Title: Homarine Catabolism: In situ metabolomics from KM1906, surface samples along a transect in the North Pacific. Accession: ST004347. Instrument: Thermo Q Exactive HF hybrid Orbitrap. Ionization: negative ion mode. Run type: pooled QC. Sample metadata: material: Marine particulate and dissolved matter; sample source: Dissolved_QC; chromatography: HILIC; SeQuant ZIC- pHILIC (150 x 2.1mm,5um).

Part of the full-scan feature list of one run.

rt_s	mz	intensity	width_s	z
1145	165.019	5.1e4	11	-
1146	109.941	5.3e4	9	-
1146	154.062	5.2e4	7	-
1146	87.019	4.7e4	20	-
1146	128.034	4.3e4	10	-
1147	78.958	1.1e5	101	-
1147	74.993	6.6e4	24	-
1149	297.918	3.9e4	10	-
1150	212.235	1.5e5	27	-
1150	62.970	5.8e4	7	-
1150	200.987	5.1e4	5	-
1150	414.847	4.6e4	8	-
1150	256.915	4.4e4	16	-
1151	233.924	7.5e4	69	-
1151	129.030	5.1e4	6	-
1151	116.079	4.4e4	7	-
1152	184.063	6.2e4	10	-
1153	107.024	2.8e5	4	-
1153	66.009	2.8e5	5	-
1153	110.035	2.5e5	4	-
1153	175.062	2.4e5	4	-
1153	108.019	2.4e5	4	-
1153	149.046	1.7e5	15	-
1153	113.035	1.3e5	3	-
1153	127.050	9.6e4	10	-
1153	193.073	8.9e4	24	-
1153	108.039	7.1e4	18	-
1153	165.041	5.4e4	8	-
1153	112.039	4.9e4	8	-
1154	235.954	1.3e5	108	-
1154	129.055	1.0e5	20	-
1154	256.237	4.2e4	7	-
1155	188.057	6.3e4	11	-
1155	436.859	6.0e4	16	-
1155	174.962	5.7e4	38	-
1155	120.019	4.3e4	9	-
1156	114.933	5.2e4	13	-
1156	191.094	3.7e4	8	-
1156	131.036	3.0e5	10	-
1156	121.051	2.6e5	7	-
